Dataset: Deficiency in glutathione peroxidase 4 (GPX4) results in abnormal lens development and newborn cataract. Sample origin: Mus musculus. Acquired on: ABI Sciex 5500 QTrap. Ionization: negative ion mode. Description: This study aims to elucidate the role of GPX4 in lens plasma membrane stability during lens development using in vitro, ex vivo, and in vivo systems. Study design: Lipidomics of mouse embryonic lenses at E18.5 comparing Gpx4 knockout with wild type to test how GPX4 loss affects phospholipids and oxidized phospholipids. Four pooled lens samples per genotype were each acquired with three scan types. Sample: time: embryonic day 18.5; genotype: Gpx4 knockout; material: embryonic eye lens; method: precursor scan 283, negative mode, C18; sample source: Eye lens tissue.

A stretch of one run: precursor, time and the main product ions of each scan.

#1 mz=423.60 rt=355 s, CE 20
147.07 24
165.17 18
209.03 15
214.05 31
231.05 31
269.95 13
280.08 10
297.96 21
299.95 37
322.10 12
323.99 18
337.92 9
347.95 18
360.05 16
383.92 34
403.96 37
423.25 51
423.97 100

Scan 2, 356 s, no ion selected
417.77 73
455.76 23
472.15 50
480.31 47
489.68 50
519.50 7
554.25 27
730.00 100
871.00 80

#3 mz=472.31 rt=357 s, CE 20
172.13 25
283.26 100
283.60 8
299.04 10
308.01 13
328.02 10
329.00 16
348.97 9
368.96 12
371.90 9
391.90 8
411.94 12
412.87 17
431.92 20
433.01 9
451.91 12
452.97 9
472.09 81

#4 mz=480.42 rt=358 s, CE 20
255.24 10
283.26 100
312.99 14
316.99 8
331.00 9
334.92 10
336.99 18
353.07 12
356.97 15
392.99 7
412.78 22
414.95 7
416.86 7
420.93 19
439.98 10
440.92 16
460.91 10
480.25 46

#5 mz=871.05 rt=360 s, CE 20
336.93 64
339.02 30
451.95 42
499.25 48
514.96 100
547.01 33
563.15 48
584.94 38
586.92 42
624.99 64
626.94 42
646.89 45
666.89 58
668.90 45
686.80 52
706.94 39
790.85 62
870.90 67

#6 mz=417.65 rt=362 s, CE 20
166.05 8
172.09 6
181.02 100
245.03 7
303.83 5
313.97 18
317.96 11
321.86 6
329.95 7
338.00 15
350.03 7
353.91 7
358.00 17
377.92 25
397.99 27
399.89 14
417.31 11
417.92 77

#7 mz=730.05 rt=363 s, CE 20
309.01 44
334.05 38
412.96 59
425.95 41
437.10 40
465.92 49
501.94 46
505.92 68
525.92 48
545.99 46
565.92 63
629.88 43
647.90 42
669.88 75
689.90 44
709.90 61
729.90 100
730.16 55

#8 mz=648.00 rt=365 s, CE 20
331.04 45
336.00 34
348.05 21
351.10 49
380.01 25
443.99 28
458.03 24
474.30 100
474.94 55
475.24 45
479.84 24
490.00 25
499.91 25
567.90 34
587.94 25
602.27 21
607.93 27
647.96 80

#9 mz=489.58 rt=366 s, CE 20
145.05 9
232.96 10
283.12 76
316.98 19
345.96 10
359.95 8
386.99 8
388.93 9
389.99 13
404.00 13
408.88 10
409.90 20
429.96 14
443.37 9
449.88 14
469.92 20
489.24 100
489.94 71

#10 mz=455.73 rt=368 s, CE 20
157.06 11
172.14 15
179.09 11
218.96 9
297.19 10
309.05 16
311.96 40
332.02 15
351.96 17
356.08 22
376.04 48
387.92 10
395.95 23
409.96 12
415.91 29
435.94 23
437.79 17
455.93 100

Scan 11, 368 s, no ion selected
406.50 3
413.00 67
429.38 38
448.00 13
472.71 65
480.28 100
489.29 24
508.79 22
518.85 8
552.40 29
568.26 21
647.71 14

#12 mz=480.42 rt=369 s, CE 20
242.96 4
283.26 100
313.25 4
336.98 6
355.05 6
356.06 5
356.98 9
412.80 4
419.98 4
420.94 3
434.77 6
440.05 4
440.96 5
460.91 10
480.21 11

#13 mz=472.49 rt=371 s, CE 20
283.25 100
283.72 21
304.98 12
316.91 9
321.03 9
329.00 43
345.00 13
348.94 22
353.01 14
355.03 9
368.95 11
372.96 14
392.92 17
412.94 26
427.08 10
432.86 25
452.90 28
472.30 39

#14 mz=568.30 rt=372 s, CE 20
224.05 4
283.25 100
283.74 4
372.00 4
373.94 3
404.98 4
508.26 50
567.98 9

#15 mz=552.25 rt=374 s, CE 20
166.02 100
283.25 11
342.03 4
348.04 4
367.99 5
388.01 5
394.00 4
399.08 4
407.99 7
428.06 5
433.92 5
471.97 5
491.90 5
492.28 12
492.87 4
508.28 8
531.93 4
552.04 31

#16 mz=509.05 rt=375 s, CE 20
300.99 17
305.06 31
319.00 19
324.99 32
343.04 14
344.94 13
364.94 24
388.98 21
402.95 18
404.97 14
408.93 33
424.93 27
428.91 41
448.87 23
468.90 41
488.90 45
490.66 20
508.93 100

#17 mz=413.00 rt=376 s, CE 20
205.15 7
238.93 5
248.98 5
261.04 8
268.96 6
289.02 8
306.95 7
309.00 17
328.95 8
332.98 21
344.96 7
352.95 34
364.95 8
367.09 6
372.97 26
392.94 40
394.80 7
412.95 100

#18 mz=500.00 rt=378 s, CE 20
214.17 19
243.03 64
243.38 17
327.17 32
351.96 23
360.11 20
373.95 23
379.95 17
395.96 23
400.06 41
419.98 21
432.14 28
439.90 26
459.95 20
461.95 30
479.91 46
499.97 100
500.17 31

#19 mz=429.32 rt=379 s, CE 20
260.98 15
265.02 8
285.04 10
300.95 17
303.01 9
304.99 18
308.99 10
324.95 7
329.01 10
340.95 16
342.93 6
348.96 22
363.00 10
368.95 30
388.96 27
408.94 41
411.23 11
428.94 100

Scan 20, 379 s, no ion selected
425.25 9
447.00 13
472.45 9
480.26 100
489.14 13
508.68 12
568.14 12
669.40 8
725.29 3

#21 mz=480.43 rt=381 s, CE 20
196.05 4
283.26 100
283.73 5
480.22 17

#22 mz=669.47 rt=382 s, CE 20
256.25 60
312.90 75
316.85 60
326.39 15
364.05 45
377.15 20
410.94 20
416.94 70
460.91 35
463.01 15
473.87 30
480.91 15
524.96 40
540.89 20
549.90 70
669.25 20
669.36 100

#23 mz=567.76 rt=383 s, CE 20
224.19 4
283.26 100
300.05 4
360.00 3
397.93 5
420.00 4
427.94 4
441.99 4
447.90 5
462.00 5
487.95 11
503.85 4
508.27 55
547.88 6
567.39 6
568.02 13

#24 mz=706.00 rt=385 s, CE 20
317.08 43
327.13 28
367.06 36
369.04 40
421.93 27
455.96 29
477.99 29
481.96 49
521.92 41
525.86 42
561.96 30
566.04 27
625.88 44
645.88 48
665.91 36
685.96 67
705.92 100
706.29 44

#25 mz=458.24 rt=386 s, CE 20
172.15 11
181.02 12
211.20 8
220.95 9
305.97 8
309.98 9
333.97 13
337.99 10
354.00 8
358.03 15
370.00 10
377.96 16
398.01 34
412.22 8
414.24 34
417.96 33
437.92 24
457.97 100

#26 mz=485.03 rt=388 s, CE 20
317.04 27
318.97 18
320.98 22
338.98 20
341.00 42
360.98 20
370.96 16
379.02 15
381.01 20
384.92 27
404.97 29
421.07 16
424.97 37
437.06 14
444.92 43
464.91 41
484.94 100
485.20 27

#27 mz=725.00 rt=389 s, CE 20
305.00 29
382.96 19
389.01 20
456.94 20
473.05 36
480.98 35
500.95 31
532.91 18
538.85 22
540.88 44
542.94 18
558.87 37
561.01 18
578.97 30
581.01 46
604.91 18
665.01 58
724.92 100

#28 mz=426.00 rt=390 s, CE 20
172.11 71
298.04 28
301.99 29
312.15 12
319.98 17
325.97 20
337.98 16
339.99 23
342.09 17
346.02 31
357.96 18
365.99 40
385.95 59
387.89 13
397.17 25
405.95 48
425.98 100
426.21 71

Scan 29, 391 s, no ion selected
474.00 78
480.42 100
490.29 67
508.26 48

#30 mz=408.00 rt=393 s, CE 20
239.98 7
274.95 13
275.89 11
282.01 7
300.00 10
303.99 28
308.00 12
311.86 8
320.01 12
323.96 9
327.96 18
344.00 7
347.98 28
367.95 19
387.98 31
389.98 16
407.95 75
408.25 100

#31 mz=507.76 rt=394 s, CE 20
253.21 46
283.26 25
304.00 18
307.07 15
318.01 15
327.98 14
344.00 21
362.01 18
364.03 17
384.02 19
388.03 18
403.99 21
417.88 13
447.92 29
462.21 13
467.91 19
487.90 28
507.95 100

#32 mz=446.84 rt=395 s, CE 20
303.03 44
318.96 15
323.02 29
340.96 22
343.11 16
345.17 26
346.96 27
348.90 16
359.04 29
360.94 16
364.89 15
366.96 24
372.19 40
386.92 34
401.17 32
406.95 41
426.90 16
446.92 100

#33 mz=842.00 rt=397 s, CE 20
156.06 15
172.10 100
173.14 43
255.25 31
256.19 22
382.05 7
412.98 10
429.23 7
430.29 7
436.92 10
455.00 8
494.02 8
663.87 7
667.48 14
668.40 32
669.40 9
821.90 7
842.15 12

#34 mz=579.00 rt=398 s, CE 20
298.94 35
308.97 57
317.00 50
329.10 36
334.98 32
346.99 52
348.98 29
354.98 40
374.94 54
394.96 92
414.91 71
434.91 34
478.92 31
498.95 40
514.95 78
538.82 53
558.96 42
578.91 100

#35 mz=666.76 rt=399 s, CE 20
255.24 100
482.91 3
586.94 5
666.42 18
666.88 3

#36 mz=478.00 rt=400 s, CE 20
225.09 5
255.27 29
313.99 16
353.95 22
390.09 9
413.95 44
437.86 20
457.81 7
457.99 11
459.71 44
459.91 18
478.00 100
478.36 5

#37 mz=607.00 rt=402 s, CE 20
327.00 24
345.10 28
358.97 46
378.97 53
382.96 27
399.04 37
402.90 32
422.93 71
442.95 34
461.04 26
462.89 33
466.94 37
506.94 30
526.96 40
546.92 44
586.95 60
606.93 100
607.36 37

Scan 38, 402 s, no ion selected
428.60 23
466.64 19
488.87 100
567.36 19

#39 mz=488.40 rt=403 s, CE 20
301.02 15
303.06 8
316.98 11
323.02 12
324.97 25
336.92 10
341.94 9
343.07 9
345.01 13
368.96 10
380.96 10
388.99 10
408.92 17
428.89 8
448.89 10
468.95 14
488.28 100
488.55 16

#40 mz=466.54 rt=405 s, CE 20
300.93 12
318.96 15
321.04 16
322.97 66
340.96 13
342.97 37
358.97 14
361.02 16
365.16 14
366.93 10
370.81 19
382.94 15
386.94 30
406.95 41
426.92 39
446.92 35
466.23 90
466.91 100

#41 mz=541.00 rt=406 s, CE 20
313.01 16
317.04 27
332.99 19
336.99 18
356.98 31
376.96 26
392.96 15
396.94 23
416.93 20
420.92 28
432.98 14
440.92 31
460.89 24
480.91 27
500.91 29
520.92 33
540.93 100
541.31 20

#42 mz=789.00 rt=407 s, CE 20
309.08 31
419.15 50
420.14 43
436.20 27
437.16 56
438.23 100
438.89 30
456.99 31
480.90 37
505.05 37
544.95 40
564.89 30
624.86 29
668.87 29
702.43 69
748.94 45
768.85 31
788.93 36

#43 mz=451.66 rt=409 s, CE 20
172.16 19
308.04 7
320.00 3
327.96 6
331.95 3
352.04 4
363.39 4
371.96 4
387.23 18
389.32 7
391.96 6
405.24 100
405.91 5
406.23 20
407.28 5
411.92 10
431.97 11
451.98 38

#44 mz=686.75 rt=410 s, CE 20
279.22 44
304.20 46
367.11 32
415.15 31
422.94 42
442.93 44
444.88 27
482.96 56
483.70 42
485.67 100
498.96 25
507.07 40
522.94 43
546.87 24
606.93 35
626.89 30
666.93 50
686.88 90

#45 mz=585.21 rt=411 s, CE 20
299.09 28
304.23 24
335.05 33
345.02 22
354.98 34
380.97 21
384.95 23
400.92 38
409.21 95
413.01 30
420.96 30
460.97 24
464.92 22
484.94 54
504.95 59
564.99 38
584.91 88
585.21 100

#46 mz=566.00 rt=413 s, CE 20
226.99 25
281.24 34
322.02 20
342.07 40
362.05 33
370.14 18
377.96 19
381.95 36
392.98 17
397.99 21
421.93 20
465.95 42
485.95 26
502.00 18
525.94 20
545.92 21
565.94 100
566.22 80

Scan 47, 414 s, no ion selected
432.75 32
473.57 100
523.58 36
572.00 68

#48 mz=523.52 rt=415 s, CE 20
166.01 10
209.11 57
303.17 9
307.02 18
314.06 53
326.96 9
350.96 15
377.92 11
379.93 10
399.93 17
462.99 10
463.92 10
477.23 65
479.69 10
493.40 17
503.97 16
523.39 100
523.85 26

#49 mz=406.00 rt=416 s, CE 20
113.04 5
172.15 6
183.07 6
184.14 6
186.13 3
298.06 6
300.20 4
302.04 6
306.11 6
317.99 8
325.97 9
345.98 16
360.12 7
365.98 13
385.96 13
387.91 6
388.19 10
406.18 100

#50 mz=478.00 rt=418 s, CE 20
155.00 9
172.10 27
173.07 27
209.20 9
281.21 8
303.25 36
304.25 100
310.09 7
352.07 8
398.11 8
417.92 9
432.30 10
434.35 9
437.96 9
457.96 16
460.25 8
477.94 50
478.17 43

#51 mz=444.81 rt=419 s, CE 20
299.08 12
300.95 25
316.99 9
319.05 11
320.99 19
325.06 11
337.00 18
344.94 11
357.33 11
360.93 18
365.01 22
380.95 11
384.95 23
399.24 12
404.94 17
424.95 22
427.12 23
444.93 100

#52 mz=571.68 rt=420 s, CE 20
121.04 29
154.99 39
165.05 20
197.07 35
303.24 24
304.15 20
308.03 24
368.05 21
372.12 21
407.95 19
465.19 67
491.95 22
511.93 27
525.23 30
525.46 24
551.97 15
571.32 92
571.93 100

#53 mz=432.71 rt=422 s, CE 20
172.10 39
214.14 42
306.96 6
309.04 16
312.98 6
313.58 5
324.97 6
328.97 16
345.02 7
346.92 5
348.99 7
352.97 10
372.97 20
387.27 9
392.95 19
412.95 18
414.95 5
433.04 100

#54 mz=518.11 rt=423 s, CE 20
156.17 3
214.15 100
303.20 7
357.94 4
371.96 3
406.04 3
417.95 4
472.17 4
477.99 5
517.96 5
518.33 68

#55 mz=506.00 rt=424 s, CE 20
166.00 8
200.96 9
297.97 9
300.17 9
333.16 8
335.10 9
341.99 16
360.14 45
361.97 17
385.94 12
405.95 13
425.93 18
445.91 17
460.17 17
462.12 10
465.98 15
485.97 29
506.06 100

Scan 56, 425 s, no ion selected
405.50 40
431.00 80
475.20 27
500.15 33
544.71 20
645.75 100

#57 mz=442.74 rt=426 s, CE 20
299.00 12
302.96 4
303.23 5
304.22 9
315.06 8
318.96 16
322.95 6
335.00 6
338.99 10
339.55 5
342.98 14
352.79 5
354.96 5
362.96 10
382.95 6
402.94 20
422.92 17
442.95 100

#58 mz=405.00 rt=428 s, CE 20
172.15 21
186.12 20
260.98 14
280.98 18
299.00 8
300.97 21
305.02 8
317.02 27
324.98 22
336.94 9
344.98 24
357.01 7
359.08 20
364.98 21
384.95 24
386.98 9
387.25 10
404.95 100

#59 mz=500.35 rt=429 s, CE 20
125.08 19
172.13 13
242.96 21
245.16 20
313.26 25
314.25 66
316.98 16
326.10 12
327.08 26
335.91 16
341.01 12
356.97 21
376.95 11
412.24 12
420.94 13
440.94 24
456.28 12
500.23 100

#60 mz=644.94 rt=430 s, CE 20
303.24 100
366.90 8
386.95 8
396.94 11
400.99 10
428.95 8
440.91 13
458.96 8
460.93 19
478.95 10
480.96 9
524.90 17
544.91 14
564.89 21
584.94 14
604.89 11
624.88 14
644.91 38
